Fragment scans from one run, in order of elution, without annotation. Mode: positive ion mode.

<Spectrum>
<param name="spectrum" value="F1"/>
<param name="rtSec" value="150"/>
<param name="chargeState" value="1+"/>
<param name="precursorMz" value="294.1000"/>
<productMz>132.091 133.091 160.087 161.067 247.146 248.161</productMz>
<y>178 100 1000 704 65 113</y>
</Spectrum>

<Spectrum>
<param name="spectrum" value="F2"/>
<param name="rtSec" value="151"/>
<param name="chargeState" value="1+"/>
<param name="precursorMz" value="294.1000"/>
<productMz>132.107 133.096 160.122 161.074 247.122 248.143</productMz>
<y>180 105 1000 735 53 138</y>
</Spectrum>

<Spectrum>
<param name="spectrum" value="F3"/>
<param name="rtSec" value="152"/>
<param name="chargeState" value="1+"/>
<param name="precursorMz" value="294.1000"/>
<productMz>132.105 133.093 160.069 161.059 247.124 248.132</productMz>
<y>193 92 1000 729 69 120</y>
</Spectrum>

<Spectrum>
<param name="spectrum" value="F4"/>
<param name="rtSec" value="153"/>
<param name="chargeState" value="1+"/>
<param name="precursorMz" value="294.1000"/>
<productMz>132.092 133.096 160.050 161.053 247.108 248.115</productMz>
<y>190 73 1000 586 59 87</y>
</Spectrum>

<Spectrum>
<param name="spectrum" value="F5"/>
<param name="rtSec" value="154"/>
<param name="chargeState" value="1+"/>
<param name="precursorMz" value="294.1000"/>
<productMz>132.067 133.072 160.064 161.050 247.129 248.115</productMz>
<y>185 77 1000 555 82 88</y>
</Spectrum>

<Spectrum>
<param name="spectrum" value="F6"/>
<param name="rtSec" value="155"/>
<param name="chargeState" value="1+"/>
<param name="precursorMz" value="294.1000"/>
<productMz>132.119 133.119 160.111 161.095 247.143 248.140</productMz>
<y>180 99 1000 764 53 106</y>
</Spectrum>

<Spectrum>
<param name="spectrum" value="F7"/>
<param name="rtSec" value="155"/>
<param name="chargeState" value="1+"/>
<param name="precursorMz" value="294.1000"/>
<productMz>132.064 133.074 160.049 161.024 247.149 248.110</productMz>
<y>185 87 1000 714 53 114</y>
</Spectrum>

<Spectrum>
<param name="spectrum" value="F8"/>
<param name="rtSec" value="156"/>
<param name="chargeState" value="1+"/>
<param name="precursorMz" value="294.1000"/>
<productMz>132.090 133.115 160.064 161.071 247.168 248.165</productMz>
<y>188 81 1000 603 79 96</y>
</Spectrum>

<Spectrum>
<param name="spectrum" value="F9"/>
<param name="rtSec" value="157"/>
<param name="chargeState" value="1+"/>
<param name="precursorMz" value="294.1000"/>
<productMz>132.072 133.080 160.031 161.034 247.095 248.073</productMz>
<y>168 91 1000 607 66 85</y>
</Spectrum>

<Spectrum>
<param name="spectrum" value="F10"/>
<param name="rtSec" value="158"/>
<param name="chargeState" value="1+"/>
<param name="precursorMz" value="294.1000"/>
<productMz>132.099 133.093 160.084 161.067 247.156 248.145</productMz>
<y>181 113 1000 795 58 117</y>
</Spectrum>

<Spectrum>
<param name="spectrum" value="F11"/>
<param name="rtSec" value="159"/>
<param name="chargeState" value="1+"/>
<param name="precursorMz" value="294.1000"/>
<productMz>132.099 133.109 160.081 161.071 247.139 248.146</productMz>
<y>187 109 1000 801 55 114</y>
</Spectrum>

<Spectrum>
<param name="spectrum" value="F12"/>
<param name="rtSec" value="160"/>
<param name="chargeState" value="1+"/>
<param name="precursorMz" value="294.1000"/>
<productMz>132.078 133.076 160.090 161.056 247.092 248.115</productMz>
<y>188 100 1000 801 46 113</y>
</Spectrum>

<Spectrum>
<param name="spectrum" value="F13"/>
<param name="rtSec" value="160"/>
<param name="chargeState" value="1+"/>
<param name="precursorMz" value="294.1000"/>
<productMz>132.081 133.080 160.042 161.049 247.088 248.113</productMz>
<y>185 91 1000 742 74 112</y>
</Spectrum>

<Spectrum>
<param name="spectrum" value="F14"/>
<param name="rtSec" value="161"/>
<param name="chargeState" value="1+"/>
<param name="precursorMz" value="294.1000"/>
<productMz>132.095 133.087 160.084 161.057 247.135 248.114</productMz>
<y>179 89 1000 685 62 89</y>
</Spectrum>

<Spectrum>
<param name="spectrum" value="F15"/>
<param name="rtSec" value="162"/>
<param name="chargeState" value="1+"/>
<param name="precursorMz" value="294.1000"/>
<productMz>132.053 133.089 160.030 161.041 247.099 248.098</productMz>
<y>174 86 1000 697 60 96</y>
</Spectrum>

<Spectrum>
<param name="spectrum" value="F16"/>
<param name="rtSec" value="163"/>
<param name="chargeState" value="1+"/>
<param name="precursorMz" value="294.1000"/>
<productMz>132.079 133.091 160.085 161.070 247.153 248.159</productMz>
<y>172 74 1000 626 66 101</y>
</Spectrum>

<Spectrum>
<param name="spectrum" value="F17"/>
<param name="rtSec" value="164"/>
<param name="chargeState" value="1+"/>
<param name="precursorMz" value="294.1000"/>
<productMz>132.125 133.095 160.088 161.062 247.152 248.126</productMz>
<y>198 132 1000 919 48 144</y>
</Spectrum>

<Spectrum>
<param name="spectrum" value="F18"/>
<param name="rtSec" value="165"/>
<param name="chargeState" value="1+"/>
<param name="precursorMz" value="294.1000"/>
<productMz>132.102 133.081 160.077 161.053 247.134 248.139</productMz>
<y>179 119 1000 845 68 133</y>
</Spectrum>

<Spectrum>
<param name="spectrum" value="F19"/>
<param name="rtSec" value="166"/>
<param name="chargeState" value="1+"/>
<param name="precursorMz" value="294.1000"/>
<productMz>132.094 133.084 160.055 161.067 247.121 248.108</productMz>
<y>185 82 1000 596 69 81</y>
</Spectrum>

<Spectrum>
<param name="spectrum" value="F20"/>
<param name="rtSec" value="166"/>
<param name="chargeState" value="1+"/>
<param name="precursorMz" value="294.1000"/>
<productMz>132.074 133.086 160.086 161.070 247.123 248.115</productMz>
<y>181 98 1000 747 59 106</y>
</Spectrum>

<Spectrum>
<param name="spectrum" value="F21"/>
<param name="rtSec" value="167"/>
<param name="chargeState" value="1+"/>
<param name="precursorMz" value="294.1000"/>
<productMz>132.101 133.111 160.113 161.054 247.181 248.145</productMz>
<y>177 105 1000 798 51 119</y>
</Spectrum>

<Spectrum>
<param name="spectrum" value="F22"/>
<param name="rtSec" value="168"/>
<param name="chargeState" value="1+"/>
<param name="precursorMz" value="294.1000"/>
<productMz>132.127 133.118 160.101 161.096 247.142 248.170</productMz>
<y>188 108 1000 765 66 116</y>
</Spectrum>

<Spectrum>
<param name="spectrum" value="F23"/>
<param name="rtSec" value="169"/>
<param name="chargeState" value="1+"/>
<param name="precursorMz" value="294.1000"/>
<productMz>132.093 133.069 160.049 161.029 247.111 248.102</productMz>
<y>181 86 1000 683 66 91</y>
</Spectrum>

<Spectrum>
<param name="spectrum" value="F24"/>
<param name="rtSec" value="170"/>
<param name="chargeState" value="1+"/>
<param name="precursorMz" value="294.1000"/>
<productMz>132.092 133.072 160.061 161.059 247.132 248.122</productMz>
<y>179 60 1000 475 71 63</y>
</Spectrum>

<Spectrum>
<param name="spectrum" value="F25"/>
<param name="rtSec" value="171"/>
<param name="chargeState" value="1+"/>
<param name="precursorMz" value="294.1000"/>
<productMz>132.081 133.110 160.048 161.050 247.150 248.123</productMz>
<y>188 90 1000 684 66 100</y>
</Spectrum>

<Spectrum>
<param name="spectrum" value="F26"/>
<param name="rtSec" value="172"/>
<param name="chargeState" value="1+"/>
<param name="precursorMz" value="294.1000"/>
<productMz>132.088 133.089 160.069 161.049 247.112 248.106</productMz>
<y>191 99 1000 816 63 112</y>
</Spectrum>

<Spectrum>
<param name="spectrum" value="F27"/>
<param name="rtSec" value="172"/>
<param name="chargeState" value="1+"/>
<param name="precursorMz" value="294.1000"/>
<productMz>132.080 133.078 160.054 161.080 247.140 248.177</productMz>
<y>166 77 1000 612 88 86</y>
</Spectrum>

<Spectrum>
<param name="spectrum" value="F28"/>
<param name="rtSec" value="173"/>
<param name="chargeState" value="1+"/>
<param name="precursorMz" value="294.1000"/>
<productMz>132.069 133.105 160.039 161.042 247.130 248.119</productMz>
<y>185 112 1000 771 65 111</y>
</Spectrum>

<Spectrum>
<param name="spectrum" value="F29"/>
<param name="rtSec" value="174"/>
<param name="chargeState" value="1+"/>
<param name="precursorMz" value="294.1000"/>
<productMz>132.106 133.109 160.097 161.078 247.109 248.135</productMz>
<y>157 67 1000 546 69 90</y>
</Spectrum>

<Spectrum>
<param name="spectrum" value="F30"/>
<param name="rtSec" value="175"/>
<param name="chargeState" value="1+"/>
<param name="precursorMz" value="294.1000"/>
<productMz>132.108 133.096 160.071 161.061 247.155 248.130</productMz>
<y>184 105 1000 760 59 118</y>
</Spectrum>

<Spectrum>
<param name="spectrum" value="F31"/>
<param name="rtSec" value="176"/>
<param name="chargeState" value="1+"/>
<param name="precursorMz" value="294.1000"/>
<productMz>132.104 133.083 160.086 161.079 247.147 248.131</productMz>
<y>170 91 1000 671 65 112</y>
</Spectrum>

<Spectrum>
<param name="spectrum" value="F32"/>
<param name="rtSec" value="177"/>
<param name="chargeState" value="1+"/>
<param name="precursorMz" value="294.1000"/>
<productMz>132.114 133.140 160.117 161.094 247.161 248.172</productMz>
<y>203 107 1000 815 55 129</y>
</Spectrum>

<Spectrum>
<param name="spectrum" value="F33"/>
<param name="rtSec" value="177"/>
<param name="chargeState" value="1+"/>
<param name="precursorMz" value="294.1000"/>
<productMz>132.081 133.085 160.071 161.066 247.123 248.139</productMz>
<y>178 80 1000 601 65 94</y>
</Spectrum>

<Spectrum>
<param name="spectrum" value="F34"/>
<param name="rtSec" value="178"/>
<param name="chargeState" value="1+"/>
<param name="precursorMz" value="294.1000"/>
<productMz>132.081 133.079 160.039 161.068 247.119 248.160</productMz>
<y>182 87 1000 699 57 118</y>
</Spectrum>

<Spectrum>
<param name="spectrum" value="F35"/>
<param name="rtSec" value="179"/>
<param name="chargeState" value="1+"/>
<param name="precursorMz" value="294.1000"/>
<productMz>132.100 133.100 160.079 161.076 247.174 248.150</productMz>
<y>186 85 1000 645 67 97</y>
</Spectrum>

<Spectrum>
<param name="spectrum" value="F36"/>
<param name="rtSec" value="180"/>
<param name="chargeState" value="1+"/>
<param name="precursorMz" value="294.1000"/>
<productMz>132.080 133.081 160.104 161.041 247.108 248.118</productMz>
<y>182 106 1000 844 71 136</y>
</Spectrum>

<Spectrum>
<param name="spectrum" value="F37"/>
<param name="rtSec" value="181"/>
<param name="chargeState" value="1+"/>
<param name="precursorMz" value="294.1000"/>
<productMz>132.095 133.082 160.072 161.039 247.114 248.110</productMz>
<y>181 90 1000 694 58 115</y>
</Spectrum>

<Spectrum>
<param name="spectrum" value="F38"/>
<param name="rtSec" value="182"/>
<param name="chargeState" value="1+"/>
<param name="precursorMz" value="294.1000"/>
<productMz>132.070 133.086 160.065 161.033 247.147 248.125</productMz>
<y>178 93 1000 684 68 102</y>
</Spectrum>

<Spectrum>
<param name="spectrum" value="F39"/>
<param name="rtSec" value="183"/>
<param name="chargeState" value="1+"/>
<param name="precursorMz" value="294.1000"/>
<productMz>132.066 133.078 160.024 161.027 247.099 248.124</productMz>
<y>181 72 1000 616 68 92</y>
</Spectrum>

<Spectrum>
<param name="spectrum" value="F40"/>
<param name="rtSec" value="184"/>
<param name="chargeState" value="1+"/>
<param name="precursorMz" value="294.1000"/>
<productMz>132.060 133.091 160.066 161.048 247.106 248.124</productMz>
<y>176 101 1000 798 63 114</y>
</Spectrum>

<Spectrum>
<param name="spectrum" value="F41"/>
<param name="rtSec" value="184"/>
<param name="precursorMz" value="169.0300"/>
<productMz>126.060 127.101 141.092 151.088 152.055</productMz>
<y>70 204 1000 69 358</y>
</Spectrum>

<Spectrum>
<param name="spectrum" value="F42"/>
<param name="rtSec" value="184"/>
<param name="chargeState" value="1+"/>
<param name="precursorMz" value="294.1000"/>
<productMz>132.102 133.106 160.074 161.087 247.159 248.177</productMz>
<y>186 95 1000 750 67 105</y>
</Spectrum>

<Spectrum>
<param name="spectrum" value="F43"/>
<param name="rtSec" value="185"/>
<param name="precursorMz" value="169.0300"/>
<productMz>126.165 127.080 141.023 142.077 151.095 152.004</productMz>
<y>82 242 1000 59 106 336</y>
</Spectrum>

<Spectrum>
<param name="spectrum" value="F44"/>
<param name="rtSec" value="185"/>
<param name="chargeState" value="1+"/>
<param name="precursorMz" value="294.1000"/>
<productMz>132.083 133.105 160.056 161.083 247.176 248.168</productMz>
<y>167 75 1000 568 70 89</y>
</Spectrum>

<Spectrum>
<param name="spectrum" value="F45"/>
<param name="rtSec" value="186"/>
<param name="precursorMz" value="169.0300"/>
<productMz>126.043 127.047 141.045 142.123 151.081 152.010</productMz>
<y>85 229 1000 43 94 404</y>
</Spectrum>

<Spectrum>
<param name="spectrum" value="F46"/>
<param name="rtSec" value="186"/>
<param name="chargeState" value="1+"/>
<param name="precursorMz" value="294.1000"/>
<productMz>132.104 133.093 160.082 161.080 247.153 248.166</productMz>
<y>180 79 1000 726 63 106</y>
</Spectrum>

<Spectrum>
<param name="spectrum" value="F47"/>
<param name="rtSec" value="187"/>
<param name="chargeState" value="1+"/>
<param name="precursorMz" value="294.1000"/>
<productMz>132.098 133.080 160.054 161.061 247.171 248.150</productMz>
<y>181 83 1000 655 66 85</y>
</Spectrum>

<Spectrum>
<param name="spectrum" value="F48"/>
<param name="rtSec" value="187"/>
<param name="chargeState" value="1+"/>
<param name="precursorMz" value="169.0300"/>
<productMz>126.030 127.007 141.001 151.032 151.973</productMz>
<y>72 188 1000 66 314</y>
</Spectrum>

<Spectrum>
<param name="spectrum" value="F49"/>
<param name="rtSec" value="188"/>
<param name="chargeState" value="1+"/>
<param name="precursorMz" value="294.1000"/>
<productMz>132.086 133.091 160.098 161.073 247.142 248.176</productMz>
<y>172 86 1000 540 72 76</y>
</Spectrum>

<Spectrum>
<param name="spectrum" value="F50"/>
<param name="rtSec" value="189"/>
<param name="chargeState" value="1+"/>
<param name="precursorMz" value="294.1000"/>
<productMz>132.070 133.062 160.066 161.056 247.108 248.130</productMz>
<y>169 74 1000 557 65 76</y>
</Spectrum>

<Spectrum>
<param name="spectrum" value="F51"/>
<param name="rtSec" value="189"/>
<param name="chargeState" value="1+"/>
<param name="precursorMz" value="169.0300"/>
<productMz>126.041 127.040 141.057 151.084 152.021</productMz>
<y>79 209 1000 84 314</y>
</Spectrum>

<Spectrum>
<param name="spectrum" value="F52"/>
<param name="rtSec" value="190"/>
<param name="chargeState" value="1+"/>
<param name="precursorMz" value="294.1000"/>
<productMz>132.081 133.088 160.052 161.028 247.130 248.113</productMz>
<y>172 103 1000 794 62 107</y>
</Spectrum>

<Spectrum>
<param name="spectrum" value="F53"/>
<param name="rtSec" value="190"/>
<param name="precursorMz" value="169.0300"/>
<productMz>126.069 127.076 141.086 151.114 152.024</productMz>
<y>72 156 1000 72 311</y>
</Spectrum>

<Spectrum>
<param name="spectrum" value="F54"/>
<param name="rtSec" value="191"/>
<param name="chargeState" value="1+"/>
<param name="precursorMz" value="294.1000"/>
<productMz>132.074 133.089 160.104 161.055 247.125 248.117</productMz>
<y>183 99 1000 714 64 104</y>
</Spectrum>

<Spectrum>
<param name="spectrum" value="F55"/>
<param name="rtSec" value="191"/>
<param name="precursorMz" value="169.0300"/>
<productMz>125.998 127.049 141.046 151.014 151.991</productMz>
<y>83 202 1000 96 324</y>
</Spectrum>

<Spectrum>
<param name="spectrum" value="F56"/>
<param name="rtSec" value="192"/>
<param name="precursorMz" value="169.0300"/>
<productMz>126.125 127.101 141.062 142.068 151.123 152.054</productMz>
<y>78 168 1000 45 70 339</y>
</Spectrum>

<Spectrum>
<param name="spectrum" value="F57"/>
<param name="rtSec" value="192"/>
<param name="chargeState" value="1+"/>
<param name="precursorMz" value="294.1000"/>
<productMz>132.103 133.085 160.063 161.060 247.173 248.119</productMz>
<y>181 67 1000 524 66 73</y>
</Spectrum>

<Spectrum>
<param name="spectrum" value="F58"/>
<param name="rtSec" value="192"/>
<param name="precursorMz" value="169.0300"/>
<productMz>126.061 127.087 141.094 151.053 152.022</productMz>
<y>75 176 1000 67 328</y>
</Spectrum>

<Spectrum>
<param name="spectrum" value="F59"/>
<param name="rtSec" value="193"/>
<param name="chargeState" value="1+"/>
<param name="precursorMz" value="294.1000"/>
<productMz>132.108 133.090 160.092 161.058 247.121 248.117</productMz>
<y>179 108 1000 750 56 119</y>
</Spectrum>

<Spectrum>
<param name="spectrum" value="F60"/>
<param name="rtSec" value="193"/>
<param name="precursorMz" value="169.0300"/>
<productMz>126.124 127.089 141.022 151.068 152.006</productMz>
<y>83 153 1000 58 303</y>
</Spectrum>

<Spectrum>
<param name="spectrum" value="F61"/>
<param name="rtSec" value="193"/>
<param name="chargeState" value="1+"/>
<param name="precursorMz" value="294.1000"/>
<productMz>132.070 133.105 160.067 161.053 247.191 248.138</productMz>
<y>174 65 1000 499 78 86</y>
</Spectrum>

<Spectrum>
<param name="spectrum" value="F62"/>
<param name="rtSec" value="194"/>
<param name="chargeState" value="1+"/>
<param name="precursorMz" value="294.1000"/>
<productMz>132.078 133.088 160.034 161.042 247.134 248.109</productMz>
<y>172 81 1000 637 65 90</y>
</Spectrum>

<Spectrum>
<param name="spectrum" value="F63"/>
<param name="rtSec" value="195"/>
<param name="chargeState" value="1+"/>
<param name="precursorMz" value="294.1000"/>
<productMz>132.139 133.139 160.111 161.090 247.178 248.169</productMz>
<y>194 106 1000 760 59 131</y>
</Spectrum>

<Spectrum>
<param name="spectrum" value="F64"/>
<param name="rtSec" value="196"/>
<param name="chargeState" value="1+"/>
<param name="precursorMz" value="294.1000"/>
<productMz>132.097 133.097 160.077 161.064 247.141 248.148</productMz>
<y>161 97 1000 744 64 111</y>
</Spectrum>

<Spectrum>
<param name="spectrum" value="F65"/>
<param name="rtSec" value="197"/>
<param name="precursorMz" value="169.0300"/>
<productMz>126.010 127.068 141.041 151.049 152.018</productMz>
<y>65 131 1000 65 311</y>
</Spectrum>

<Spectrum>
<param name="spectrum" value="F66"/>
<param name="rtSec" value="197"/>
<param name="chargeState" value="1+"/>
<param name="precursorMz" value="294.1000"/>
<productMz>132.085 133.068 160.055 161.050 247.129 248.095</productMz>
<y>185 102 1000 766 71 110</y>
</Spectrum>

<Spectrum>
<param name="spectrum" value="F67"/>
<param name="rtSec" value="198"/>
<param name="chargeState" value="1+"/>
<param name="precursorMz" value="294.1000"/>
<productMz>132.074 133.068 160.080 161.055 247.115 248.144</productMz>
<y>169 83 1000 696 67 117</y>
</Spectrum>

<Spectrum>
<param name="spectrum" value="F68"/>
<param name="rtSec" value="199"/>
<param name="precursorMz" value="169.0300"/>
<productMz>126.075 127.091 141.075 151.090 152.009</productMz>
<y>82 120 1000 50 273</y>
</Spectrum>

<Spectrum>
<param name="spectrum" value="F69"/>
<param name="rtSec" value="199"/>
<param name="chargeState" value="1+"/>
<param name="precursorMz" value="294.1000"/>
<productMz>132.088 133.100 160.098 161.062 247.130 248.132</productMz>
<y>177 80 1000 641 75 89</y>
</Spectrum>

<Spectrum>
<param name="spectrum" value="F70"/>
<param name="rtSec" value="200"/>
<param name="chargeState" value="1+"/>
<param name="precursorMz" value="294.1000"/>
<productMz>132.092 133.103 160.097 161.069 247.149 248.149</productMz>
<y>179 104 1000 761 60 101</y>
</Spectrum>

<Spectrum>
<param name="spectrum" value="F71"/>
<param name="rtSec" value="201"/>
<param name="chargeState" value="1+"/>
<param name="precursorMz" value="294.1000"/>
<productMz>132.104 133.124 160.142 161.100 247.179 248.200</productMz>
<y>179 110 1000 807 64 134</y>
</Spectrum>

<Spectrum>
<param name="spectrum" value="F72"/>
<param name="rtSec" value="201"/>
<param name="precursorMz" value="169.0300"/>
<productMz>126.034 127.047 141.027 151.053 151.978</productMz>
<y>65 117 1000 65 336</y>
</Spectrum>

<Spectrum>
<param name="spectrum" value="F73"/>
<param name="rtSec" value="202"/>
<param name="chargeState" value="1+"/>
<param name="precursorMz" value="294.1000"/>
<productMz>132.054 133.090 160.054 161.062 247.119 248.130</productMz>
<y>177 107 1000 812 67 128</y>
</Spectrum>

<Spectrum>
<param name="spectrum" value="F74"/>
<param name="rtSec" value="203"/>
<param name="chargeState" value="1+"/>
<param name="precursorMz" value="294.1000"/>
<productMz>132.087 133.111 160.112 161.085 247.158 248.162</productMz>
<y>186 101 1000 802 68 126</y>
</Spectrum>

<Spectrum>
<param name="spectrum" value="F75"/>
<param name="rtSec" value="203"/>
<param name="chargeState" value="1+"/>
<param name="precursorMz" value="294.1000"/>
<productMz>132.113 133.109 160.076 161.060 247.106 248.183</productMz>
<y>182 90 1000 630 65 102</y>
</Spectrum>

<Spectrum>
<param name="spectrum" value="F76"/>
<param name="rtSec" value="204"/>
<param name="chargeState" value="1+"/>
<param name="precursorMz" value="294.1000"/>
<productMz>132.078 133.066 160.043 161.043 247.099 248.095</productMz>
<y>188 83 1000 631 67 97</y>
</Spectrum>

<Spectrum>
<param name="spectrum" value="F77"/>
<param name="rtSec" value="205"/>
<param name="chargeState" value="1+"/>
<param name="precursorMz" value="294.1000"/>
<productMz>132.097 133.117 160.094 161.081 247.130 248.152</productMz>
<y>173 88 1000 706 60 107</y>
</Spectrum>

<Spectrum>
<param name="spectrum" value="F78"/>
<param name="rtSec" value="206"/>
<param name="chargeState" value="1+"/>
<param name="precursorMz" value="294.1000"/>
<productMz>132.115 133.113 160.100 161.060 247.147 248.127</productMz>
<y>188 88 1000 623 65 107</y>
</Spectrum>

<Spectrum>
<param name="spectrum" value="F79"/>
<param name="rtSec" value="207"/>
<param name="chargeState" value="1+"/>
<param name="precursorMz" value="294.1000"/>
<productMz>132.098 133.080 160.049 161.046 247.131 248.143</productMz>
<y>173 77 1000 616 64 103</y>
</Spectrum>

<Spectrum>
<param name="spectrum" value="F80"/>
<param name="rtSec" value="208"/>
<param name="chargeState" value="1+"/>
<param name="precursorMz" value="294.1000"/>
<productMz>132.081 133.078 160.050 161.054 247.118 248.118</productMz>
<y>196 105 1000 771 64 111</y>
</Spectrum>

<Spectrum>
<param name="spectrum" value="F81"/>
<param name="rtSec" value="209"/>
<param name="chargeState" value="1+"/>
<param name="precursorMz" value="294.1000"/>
<productMz>132.072 133.066 160.039 161.049 247.093 248.120</productMz>
<y>172 76 1000 646 66 84</y>
</Spectrum>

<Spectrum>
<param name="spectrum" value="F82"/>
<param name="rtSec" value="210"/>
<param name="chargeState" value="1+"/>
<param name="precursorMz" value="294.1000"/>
<productMz>132.071 133.072 160.076 161.044 247.124 248.122</productMz>
<y>174 80 1000 632 62 96</y>
</Spectrum>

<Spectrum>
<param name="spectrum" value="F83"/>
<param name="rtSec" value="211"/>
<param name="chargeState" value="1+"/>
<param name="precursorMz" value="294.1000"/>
<productMz>132.089 133.111 160.084 161.052 247.125 248.111</productMz>
<y>177 84 1000 675 66 108</y>
</Spectrum>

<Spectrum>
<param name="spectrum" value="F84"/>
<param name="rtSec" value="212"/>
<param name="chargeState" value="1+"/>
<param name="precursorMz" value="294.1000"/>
<productMz>132.068 133.078 160.075 161.067 247.118 248.111</productMz>
<y>188 99 1000 776 65 126</y>
</Spectrum>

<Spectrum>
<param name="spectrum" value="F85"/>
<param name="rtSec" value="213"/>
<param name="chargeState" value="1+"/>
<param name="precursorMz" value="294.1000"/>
<productMz>132.105 133.100 160.082 161.060 247.116 248.129</productMz>
<y>176 82 1000 737 51 114</y>
</Spectrum>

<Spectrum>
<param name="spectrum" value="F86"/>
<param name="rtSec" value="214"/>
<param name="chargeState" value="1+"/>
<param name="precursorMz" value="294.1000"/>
<productMz>132.079 133.082 160.070 161.036 247.123 248.093</productMz>
<y>179 98 1000 826 62 131</y>
</Spectrum>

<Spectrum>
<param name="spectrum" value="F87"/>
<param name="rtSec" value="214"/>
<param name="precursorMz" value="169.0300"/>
<productMz>126.044 141.068 142.114 151.055 151.996</productMz>
<y>79 1000 46 45 300</y>
</Spectrum>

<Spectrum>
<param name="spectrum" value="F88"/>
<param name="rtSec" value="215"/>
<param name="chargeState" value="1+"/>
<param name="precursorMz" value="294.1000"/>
<productMz>132.092 133.068 160.044 161.037 247.102 248.122</productMz>
<y>187 101 1000 760 62 112</y>
</Spectrum>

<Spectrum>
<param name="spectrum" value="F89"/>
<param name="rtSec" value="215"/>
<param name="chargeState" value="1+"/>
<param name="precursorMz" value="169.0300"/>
<productMz>126.026 127.037 141.007 151.093 151.983</productMz>
<y>66 118 1000 48 316</y>
</Spectrum>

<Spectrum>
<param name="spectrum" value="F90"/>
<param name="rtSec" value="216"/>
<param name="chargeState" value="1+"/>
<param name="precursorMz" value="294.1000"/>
<productMz>132.108 133.091 160.071 161.058 247.149 248.141</productMz>
<y>183 86 1000 692 66 115</y>
</Spectrum>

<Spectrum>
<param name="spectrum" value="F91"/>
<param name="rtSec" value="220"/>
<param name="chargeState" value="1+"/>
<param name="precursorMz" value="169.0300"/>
<productMz>126.017 127.048 141.041 151.074 151.977</productMz>
<y>61 107 1000 50 310</y>
</Spectrum>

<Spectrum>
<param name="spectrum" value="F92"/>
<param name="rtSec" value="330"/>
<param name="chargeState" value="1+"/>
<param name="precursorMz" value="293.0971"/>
<productMz>134.102 247.143 249.049</productMz>
<y>51 1000 45</y>
</Spectrum>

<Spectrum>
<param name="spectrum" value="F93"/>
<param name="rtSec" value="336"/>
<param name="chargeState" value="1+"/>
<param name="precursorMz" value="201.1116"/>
<productMz>111.093 129.072 147.043 183.095</productMz>
<y>277 949 69 1000</y>
</Spectrum>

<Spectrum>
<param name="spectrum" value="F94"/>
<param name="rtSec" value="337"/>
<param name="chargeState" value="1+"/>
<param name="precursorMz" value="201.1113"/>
<productMz>101.115 111.097 129.083 147.082 183.124</productMz>
<y>46 276 992 68 1000</y>
</Spectrum>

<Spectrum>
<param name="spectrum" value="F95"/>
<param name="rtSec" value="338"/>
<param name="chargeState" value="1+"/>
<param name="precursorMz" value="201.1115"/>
<productMz>111.138 129.111 147.084 183.122</productMz>
<y>314 981 62 1000</y>
</Spectrum>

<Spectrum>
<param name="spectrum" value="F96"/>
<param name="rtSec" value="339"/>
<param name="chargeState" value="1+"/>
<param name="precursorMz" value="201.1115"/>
<productMz>111.105 129.098 147.070 183.120</productMz>
<y>277 947 81 1000</y>
</Spectrum>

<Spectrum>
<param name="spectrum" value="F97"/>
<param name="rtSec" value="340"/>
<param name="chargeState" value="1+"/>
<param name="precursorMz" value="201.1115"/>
<productMz>111.094 129.065 147.064 183.082</productMz>
<y>274 928 81 1000</y>
</Spectrum>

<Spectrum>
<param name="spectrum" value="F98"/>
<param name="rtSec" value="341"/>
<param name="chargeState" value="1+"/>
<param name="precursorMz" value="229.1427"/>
<productMz>111.103 129.102 141.086 142.132 147.104 183.016 193.126 211.157</productMz>
<y>80 391 44 151 465 58 141 1000</y>
</Spectrum>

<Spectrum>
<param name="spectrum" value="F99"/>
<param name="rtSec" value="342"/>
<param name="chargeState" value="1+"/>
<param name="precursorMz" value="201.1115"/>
<productMz>101.117 111.108 129.067 147.110 183.099</productMz>
<y>50 297 955 73 1000</y>
</Spectrum>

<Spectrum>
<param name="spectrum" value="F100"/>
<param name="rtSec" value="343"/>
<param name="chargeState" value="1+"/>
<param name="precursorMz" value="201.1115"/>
<productMz>101.106 111.078 129.094 147.055 183.097</productMz>
<y>45 296 1000 77 946</y>
</Spectrum>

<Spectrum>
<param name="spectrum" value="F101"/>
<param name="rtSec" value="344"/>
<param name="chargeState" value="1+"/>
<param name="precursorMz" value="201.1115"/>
<productMz>111.102 129.093 147.077 183.105</productMz>
<y>268 1000 71 985</y>
</Spectrum>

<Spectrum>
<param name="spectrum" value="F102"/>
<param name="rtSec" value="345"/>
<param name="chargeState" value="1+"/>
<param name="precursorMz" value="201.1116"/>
<productMz>111.077 129.058 147.025 183.092</productMz>
<y>320 960 76 1000</y>
</Spectrum>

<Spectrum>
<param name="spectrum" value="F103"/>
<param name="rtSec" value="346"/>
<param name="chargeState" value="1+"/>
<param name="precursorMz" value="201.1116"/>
<productMz>111.082 129.099 147.121 183.120</productMz>
<y>284 995 81 1000</y>
</Spectrum>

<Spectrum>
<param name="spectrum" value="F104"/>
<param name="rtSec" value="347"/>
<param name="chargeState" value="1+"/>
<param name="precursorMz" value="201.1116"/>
<productMz>101.101 111.070 129.029 147.084 183.112</productMz>
<y>43 291 950 74 1000</y>
</Spectrum>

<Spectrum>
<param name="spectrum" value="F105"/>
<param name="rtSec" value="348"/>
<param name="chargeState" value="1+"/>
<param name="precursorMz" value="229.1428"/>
<productMz>129.102 141.129 142.086 147.073 183.055 193.137 211.187</productMz>
<y>380 57 138 435 54 119 1000</y>
</Spectrum>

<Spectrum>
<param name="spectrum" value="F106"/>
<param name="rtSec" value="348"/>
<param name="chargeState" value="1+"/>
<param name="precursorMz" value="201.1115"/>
<productMz>111.087 129.051 147.062 183.081</productMz>
<y>329 1000 75 985</y>
</Spectrum>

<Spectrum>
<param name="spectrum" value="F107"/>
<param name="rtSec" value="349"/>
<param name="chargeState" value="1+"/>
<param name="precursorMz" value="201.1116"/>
<productMz>101.083 111.072 129.071 147.076 183.076</productMz>
<y>42 283 981 79 1000</y>
</Spectrum>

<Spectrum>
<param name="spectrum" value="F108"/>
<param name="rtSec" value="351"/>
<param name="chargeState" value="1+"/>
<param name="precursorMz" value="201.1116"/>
<productMz>111.097 129.087 147.052 183.115</productMz>
<y>287 985 69 1000</y>
</Spectrum>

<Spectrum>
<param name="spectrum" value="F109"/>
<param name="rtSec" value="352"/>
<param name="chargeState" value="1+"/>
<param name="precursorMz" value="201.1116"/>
<productMz>111.103 129.049 147.086 183.109</productMz>
<y>269 966 85 1000</y>
</Spectrum>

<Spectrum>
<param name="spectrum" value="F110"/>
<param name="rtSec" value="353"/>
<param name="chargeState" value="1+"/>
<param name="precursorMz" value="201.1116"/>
<productMz>111.087 129.094 147.060 183.122</productMz>
<y>274 1000 77 990</y>
</Spectrum>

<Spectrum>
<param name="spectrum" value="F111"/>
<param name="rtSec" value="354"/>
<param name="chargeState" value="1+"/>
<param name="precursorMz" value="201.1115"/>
<productMz>111.102 129.068 147.075 183.081</productMz>
<y>296 962 67 1000</y>
</Spectrum>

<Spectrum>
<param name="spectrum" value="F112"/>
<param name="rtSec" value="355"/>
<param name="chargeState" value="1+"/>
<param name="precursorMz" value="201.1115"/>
<productMz>111.063 129.052 147.056 183.047</productMz>
<y>291 1000 73 979</y>
</Spectrum>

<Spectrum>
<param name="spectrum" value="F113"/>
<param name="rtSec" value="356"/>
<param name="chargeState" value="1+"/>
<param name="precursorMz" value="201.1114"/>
<productMz>111.072 129.090 147.061 183.079</productMz>
<y>289 964 73 1000</y>
</Spectrum>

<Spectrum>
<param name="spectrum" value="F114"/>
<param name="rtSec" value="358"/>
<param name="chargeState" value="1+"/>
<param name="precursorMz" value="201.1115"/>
<productMz>111.093 129.068 147.073 183.088</productMz>
<y>309 961 77 1000</y>
</Spectrum>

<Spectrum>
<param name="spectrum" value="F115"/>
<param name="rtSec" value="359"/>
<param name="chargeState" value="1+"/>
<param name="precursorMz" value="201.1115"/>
<productMz>111.086 129.086 147.112 183.092</productMz>
<y>301 1000 67 988</y>
</Spectrum>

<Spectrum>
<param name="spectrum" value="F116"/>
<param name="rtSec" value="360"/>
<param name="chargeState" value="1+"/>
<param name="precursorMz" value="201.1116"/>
<productMz>111.102 129.083 147.083 183.163</productMz>
<y>267 980 65 1000</y>
</Spectrum>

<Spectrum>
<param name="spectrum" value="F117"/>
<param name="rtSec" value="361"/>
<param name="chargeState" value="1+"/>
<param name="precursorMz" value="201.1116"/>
<productMz>111.098 129.093 147.062 183.117</productMz>
<y>277 926 66 1000</y>
</Spectrum>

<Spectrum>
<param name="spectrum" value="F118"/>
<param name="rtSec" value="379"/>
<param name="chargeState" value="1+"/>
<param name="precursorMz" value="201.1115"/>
<productMz>101.107 111.133 129.103 147.079 183.138</productMz>
<y>46 284 1000 72 980</y>
</Spectrum>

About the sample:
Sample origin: Homo sapiens
Instrument: LTQ Orbitrap Velos (Thermo Scientific)
Study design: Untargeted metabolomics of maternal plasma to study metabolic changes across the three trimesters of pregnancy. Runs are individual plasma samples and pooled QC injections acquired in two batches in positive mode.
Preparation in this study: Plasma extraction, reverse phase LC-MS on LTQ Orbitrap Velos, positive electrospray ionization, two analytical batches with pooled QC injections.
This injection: material: maternal plasma
Study: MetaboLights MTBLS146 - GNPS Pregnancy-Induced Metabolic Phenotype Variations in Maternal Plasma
